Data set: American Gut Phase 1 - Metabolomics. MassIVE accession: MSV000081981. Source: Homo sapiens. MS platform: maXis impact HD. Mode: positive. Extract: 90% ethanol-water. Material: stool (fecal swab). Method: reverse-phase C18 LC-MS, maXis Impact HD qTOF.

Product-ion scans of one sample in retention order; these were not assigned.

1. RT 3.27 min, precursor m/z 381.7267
        MZ  Abundance
   89.0581         77
  133.0859        100
  144.0764         46
  166.0901         79
  188.1034         69
  210.1191         28
  232.1282         21
  254.1382         14
  373.2150         48
  373.7186         20

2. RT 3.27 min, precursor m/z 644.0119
        MZ  Abundance
  142.9457         10
  247.9347         13
  275.9612          9
  371.6974         10
  518.0175         10
  584.9866          9
  602.0286         27
  641.0034         37
  641.4957         15
  644.0043        100

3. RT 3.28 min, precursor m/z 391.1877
        MZ  Abundance
   89.0599        100
  133.0828         27
  177.1126         61
  183.0793         25
  206.1155         62
  221.1374         44
  239.1267         25
  261.1336         26
  265.1651         24
  343.1969         27

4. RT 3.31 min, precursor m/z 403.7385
        MZ  Abundance
   89.0580        100
  133.0853         68
  144.0772         44
  166.0896         47
  177.1134         50
  188.1039         71
  210.1166         43
  232.1280         36
  254.1434         30
  395.2263         82

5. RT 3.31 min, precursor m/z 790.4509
        MZ  Abundance
  326.1191          4
  414.9864          5
  501.1726          5
  578.0236          4
  585.6379          4
  646.5002          4
  647.0228          4
  787.3417          6
  787.4926          4
  790.4495        100

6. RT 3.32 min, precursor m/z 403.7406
        MZ  Abundance
   89.0582        100
  133.0831         55
  144.0751         51
  166.0886         53
  177.1069         25
  188.1015         49
  210.1169         27
  221.1398         27
  232.1299         27
  395.2271         88

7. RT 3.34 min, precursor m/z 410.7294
        MZ  Abundance
   89.0577        100
  140.0729         27
  166.0886         31
  177.1129         26
  197.0986         28
  210.1170         29
  224.0962         33
  257.0985         27
  262.1173         28
  409.0539         29

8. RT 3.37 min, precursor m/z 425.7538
        MZ  Abundance
   89.0603         69
  133.0846        100
  144.0754         63
  166.0882         68
  177.1104         39
  188.1040         47
  210.1150         65
  254.1404         55
  283.1803         34
  417.7444         40

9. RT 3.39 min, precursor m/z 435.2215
        MZ  Abundance
   89.0591         48
  134.0840          7
  147.0399          7
  177.1084         12
  232.1256          7
  283.1448          9
  319.1461          7
  432.6856          9
  433.1897          8
  435.2230        100

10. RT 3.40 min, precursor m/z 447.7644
        MZ  Abundance
   89.0587        100
  133.0848         61
  144.0764         40
  166.0788         18
  177.1144         21
  210.1147         16
  221.1426         24
  232.1298         19
  439.2539         67
  439.7599         30

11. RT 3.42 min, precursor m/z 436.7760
        MZ  Abundance
   89.0575         43
  102.0650         10
  133.0848        100
  166.0905         29
  177.1103         38
  188.1057         25
  221.1407         18
  265.1672         10
  435.2161         28
  436.7781         12

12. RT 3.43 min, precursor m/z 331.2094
        MZ  Abundance
   85.0618          2
  188.0870          2
  219.1459          3
  256.9130          2
  289.0525          2
  307.1968          3
  315.3814          3
  329.1475          6
  329.1917         11
  331.2076        100

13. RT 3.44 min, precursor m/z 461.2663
        MZ  Abundance
   87.0435         19
   89.0580        100
   90.0624         16
  133.0846         97
  144.0795         24
  166.0885         41
  177.1122         46
  188.1037         26
  210.1140         31
  221.1413         21

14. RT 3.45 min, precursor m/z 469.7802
        MZ  Abundance
   89.0581         92
  133.0850        100
  166.0880         68
  177.1126         25
  210.1160         39
  221.1375         28
  232.1289         59
  254.1407         19
  461.2645         55
  461.7768         22

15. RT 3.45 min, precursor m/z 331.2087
        MZ  Abundance
  132.0665          4
  135.1091          4
  220.9853          4
  240.0773          4
  241.0963          5
  255.1123          4
  258.1587          4
  324.7365          4
  329.1897         21
  331.2093        100

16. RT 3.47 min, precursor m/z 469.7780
        MZ  Abundance
   89.0579        100
  133.0844         76
  155.0978         29
  166.0900         32
  177.1093         98
  188.1031         23
  217.1091         21
  221.1386         55
  461.2671         64
  461.7754         35

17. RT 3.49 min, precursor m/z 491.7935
        MZ  Abundance
   89.0584        100
  133.0872         84
  144.0760         44
  177.1113         46
  188.1026         76
  210.1172         48
  232.1293         42
  483.2819         87
  483.7812         67
  491.7892         43

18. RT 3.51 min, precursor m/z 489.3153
        MZ  Abundance
   89.0590         57
  102.0660         28
  133.0849        100
  144.0736         23
  166.0892         46
  177.1118         80
  210.1151         32
  480.8017         27
  483.2711         25
  487.2609         32

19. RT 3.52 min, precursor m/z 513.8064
        MZ  Abundance
   89.0578        100
  133.0837         64
  166.0891         67
  177.1081         46
  188.1035         61
  254.1451         40
  276.1534         44
  502.8132         39
  505.2947         52
  505.8029         56

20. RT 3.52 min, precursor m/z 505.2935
        MZ  Abundance
   89.0573         37
  133.0855        100
  144.0769         17
  164.1111         26
  166.0878         25
  177.1107         42
  188.1032         21
  221.1359         24
  232.1344         25
  254.1413         19

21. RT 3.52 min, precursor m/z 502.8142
        MZ  Abundance
   80.0529         11
   87.0422         11
   89.0587        100
   90.0618         11
  131.0729         11
  133.0837         73
  177.1117         50
  221.1366         25
  287.6825         11
  501.2585         65

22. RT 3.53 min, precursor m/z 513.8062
        MZ  Abundance
   89.0585         63
  133.0840        100
  177.1105         40
  188.1021         24
  254.1445         34
  276.1608         26
  298.1666         25
  505.2900         75
  505.7874         42
  506.2899         24

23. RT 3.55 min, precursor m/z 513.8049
        MZ  Abundance
   89.0608         92
  133.0857        100
  144.0776         54
  166.0930         40
  173.0760         29
  177.1118         92
  243.1466         31
  276.1545         33
  505.2873         57
  505.7916         66

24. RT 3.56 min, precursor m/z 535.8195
        MZ  Abundance
   89.0576        100
  133.0856         82
  144.0766         25
  177.1121         44
  188.1041         37
  210.1156         33
  221.1382         26
  527.3048         60
  527.8105         55
  535.8139         74

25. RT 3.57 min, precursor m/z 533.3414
        MZ  Abundance
   89.0580        100
  133.0857         55
  144.0762         27
  232.1338         26
  254.1449         21
  516.3115         25
  524.8329         56
  527.3076         48
  527.8049         38
  531.7912         29

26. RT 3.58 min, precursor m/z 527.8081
        MZ  Abundance
   89.0580         36
  133.0856        100
  166.0899         34
  177.1125         71
  188.1026         37
  221.1443         19
  232.1345         23
  265.1617         39
  375.2040         16
  495.0689         16

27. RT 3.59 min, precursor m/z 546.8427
        MZ  Abundance
   89.0589        100
  133.0843         88
  144.0749         23
  166.0883         30
  177.1109         59
  188.1019         42
  221.1373         39
  243.1485         32
  538.3313         29
  545.2885         84

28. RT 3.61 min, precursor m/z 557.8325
        MZ  Abundance
   89.0587         41
  133.0851         83
  177.1121         34
  210.1167         28
  232.1263         17
  254.1428         20
  546.8378         40
  549.3206        100
  549.8207         36
  557.8254         66

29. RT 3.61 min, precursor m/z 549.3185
        MZ  Abundance
   89.0582         84
  133.0852        100
  166.0882         33
  177.1112         85
  188.1055         32
  199.1262         24
  210.1138         23
  221.1367         22
  232.1294         29
  254.1429         38

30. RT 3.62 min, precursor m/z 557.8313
        MZ  Abundance
   87.0413         20
   89.0593         76
  133.0850        100
  155.0958         22
  177.1115         65
  210.1147         19
  243.1522         23
  549.3141         24
  549.8244         24
  557.8325         69

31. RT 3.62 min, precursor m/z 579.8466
        MZ  Abundance
   89.0588         45
  133.0832         46
  144.0778         27
  177.1117         29
  210.1180         15
  254.1423         27
  276.1490         15
  569.3519         15
  571.3276         27
  579.8427        100

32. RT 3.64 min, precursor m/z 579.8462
        MZ  Abundance
   89.0583         42
  133.0842         31
  177.1116         32
  232.1289         24
  569.8642         21
  571.3297         65
  571.8400         31
  572.3313         28
  577.3702         26
  579.8489        100

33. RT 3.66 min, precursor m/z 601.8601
        MZ  Abundance
   87.0424         53
   89.0594         69
  133.0822         66
  144.0741         67
  210.1148         45
  221.1359         41
  255.1368         43
  590.8682        100
  593.3530         86
  593.8480         65

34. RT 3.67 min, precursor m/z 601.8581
        MZ  Abundance
   89.0588         40
  133.0857         42
  177.1119         48
  210.1154         19
  221.1418         24
  254.1391         18
  593.3412         34
  593.8447         21
  599.8799         21
  601.8600        100

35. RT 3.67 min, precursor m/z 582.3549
        MZ  Abundance
   80.0526         18
   89.0575         32
  102.0658         15
  133.0854        100
  177.1105         62
  221.1394         33
  265.1669         19
  571.8361         13
  579.8369         12
  580.3528         18

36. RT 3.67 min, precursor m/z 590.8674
        MZ  Abundance
   87.0439         13
   89.0583         51
  133.0853        100
  177.1124         36
  199.1255         22
  210.1171         13
  221.1420         22
  254.1400         15
  589.3146         63
  590.8651         24

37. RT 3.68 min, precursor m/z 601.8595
        MZ  Abundance
   89.0577         78
  133.0842        100
  166.0895         34
  177.1108         61
  188.1065         37
  590.8652         30
  593.3452         45
  593.8452         51
  599.8835         30
  601.8597         92

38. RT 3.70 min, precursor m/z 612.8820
        MZ  Abundance
   87.0434         23
   89.0574        100
  133.0848         98
  134.0889         15
  155.1000         24
  177.1082         39
  199.1334         18
  221.1354         33
  254.1419         23
  611.3312         44

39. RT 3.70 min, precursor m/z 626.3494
        MZ  Abundance
  133.0841          5
  478.9915          5
  541.0068          5
  559.0267          4
  622.0255          6
  623.0312        100
  623.8729          4
  624.0339         33
  624.3780          7
  626.3514         28

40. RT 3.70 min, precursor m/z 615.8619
        MZ  Abundance
   89.0584         66
  133.0855        100
  134.0860         16
  144.0819         14
  166.0897         23
  177.1135         35
  188.1045         25
  199.1291         16
  227.9255         14
  245.9347         17

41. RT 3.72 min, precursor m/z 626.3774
        MZ  Abundance
   89.0595          6
  133.0850         10
  177.1110          8
  221.1361          4
  351.9618          3
  541.0062          5
  622.0291          6
  623.0311        100
  623.8750          5
  624.0340         27

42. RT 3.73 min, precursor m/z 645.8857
        MZ  Abundance
   89.0588         81
  133.0838         41
  144.0766         40
  177.1109         35
  626.3817         33
  638.3755         33
  643.4068         54
  643.9122         39
  644.0064        100
  645.8829         89

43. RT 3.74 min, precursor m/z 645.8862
        MZ  Abundance
   89.0582         57
  133.0856        100
  177.1103         46
  232.1299         38
  254.1444         30
  265.1696         33
  637.3742         37
  643.4070         65
  644.0190         92
  645.8811         78

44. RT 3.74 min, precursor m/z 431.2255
        MZ  Abundance
   89.0593         18
  133.0839          6
  164.1093          5
  166.0892          5
  168.1076          5
  175.0965          7
  379.9625          6
  395.2571          5
  411.7404          5
  431.2271        100

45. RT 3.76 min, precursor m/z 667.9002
        MZ  Abundance
   87.0418         25
  133.0844         68
  144.0737         47
  178.1121         27
  276.1528         27
  656.9269         25
  659.8996         30
  665.4200         87
  665.9312         57
  667.8948        100

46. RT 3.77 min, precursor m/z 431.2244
        MZ  Abundance
   80.0534          7
   89.0590          9
  102.0667          9
  124.0783          4
  133.0847         17
  133.1365          3
  156.0950          4
  164.1026          4
  173.1079          4
  431.2254        100

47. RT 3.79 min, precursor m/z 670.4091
        MZ  Abundance
   87.0425         32
   89.0580         40
  133.0825        100
  177.1100         54
  221.1392         23
  243.1547         28
  254.1414         23
  265.1667         21
  285.1642         18
  667.9001         43

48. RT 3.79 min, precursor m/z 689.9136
        MZ  Abundance
   89.0591         31
  133.0880         28
  177.1100         16
  278.9752         12
  519.9094         11
  678.9167         34
  679.4191         13
  681.3998         22
  681.9075         13
  689.9133        100

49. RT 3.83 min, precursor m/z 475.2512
        MZ  Abundance
   80.0541         15
   89.0586         27
  102.0631         15
  124.0801         22
  133.0846         32
  155.0965         14
  166.0906         13
  177.1091         12
  243.1493         11
  475.2496        100

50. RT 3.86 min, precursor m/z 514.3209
        MZ  Abundance
   89.0582         25
  133.0869         50
  144.0770         18
  166.0891         22
  177.1127         36
  215.1275        100
  479.2811         34
  480.2848         16
  497.2991         30
  514.3274         55

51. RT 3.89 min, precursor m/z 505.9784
        MZ  Abundance
   80.0536         24
   89.0581         42
  102.0696         20
  124.0805         29
  133.0855        100
  146.0931         15
  168.1074         14
  177.1093         49
  199.1295         22
  221.1359         20

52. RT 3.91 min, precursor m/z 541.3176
        MZ  Abundance
   89.0582         43
  133.0849         26
  144.0770         43
  146.0974         23
  166.0899         41
  199.1230         27
  210.1145         21
  215.1276        100
  216.1299         25
  523.2985         25

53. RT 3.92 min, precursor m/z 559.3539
        MZ  Abundance
   89.0579         20
  215.1267        100
  216.1316         11
  303.1794         12
  347.2077         12
  523.3072         18
  524.3112         15
  541.3240         27
  557.3059         17
  557.6517         32

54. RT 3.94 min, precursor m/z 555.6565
        MZ  Abundance
   87.0424         16
   89.0582         52
  117.0895         15
  133.0846         34
  144.0773         20
  177.1114         21
  210.1138         15
  215.1279        100
  523.3083         15
  554.0276         22

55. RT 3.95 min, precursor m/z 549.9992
        MZ  Abundance
   89.0581        100
  102.0662         23
  133.0836         72
  144.0789         19
  146.0941         43
  155.0978         27
  177.1122         56
  188.1029         19
  199.1273         15
  217.0600         14

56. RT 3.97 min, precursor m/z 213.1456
        MZ  Abundance
   97.0887          9
   99.0802         11
  106.0728         11
  125.9813         14
  127.1094         10
  152.9757         10
  167.0615         15
  187.1170         17
  190.9632         10
  213.1423        100

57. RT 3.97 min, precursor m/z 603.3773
        MZ  Abundance
   89.0598         17
  133.0875          9
  197.1191         15
  215.1268        100
  216.1280         24
  567.3331         21
  568.3388          8
  585.3466         22
  586.3521         10
  603.3854         25

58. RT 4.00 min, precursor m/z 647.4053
        MZ  Abundance
  133.0845         31
  197.1170         13
  215.1278        100
  216.1331         22
  259.1578         26
  303.1789         21
  629.3750         15
  644.0063         23
  645.0145         14
  647.4037         61

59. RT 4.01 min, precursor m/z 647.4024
        MZ  Abundance
   89.0580         32
  215.1289        100
  216.1288         35
  259.1539         28
  303.1779         20
  611.3710         15
  629.3825         22
  630.3748         21
  644.0121         16
  647.4094         45

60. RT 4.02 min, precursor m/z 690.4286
        MZ  Abundance
   89.0561         12
  133.0830         10
  197.1278         11
  215.1271         75
  216.1394         13
  259.1523         30
  347.2119         10
  545.3096         10
  673.3989         23
  690.4336        100
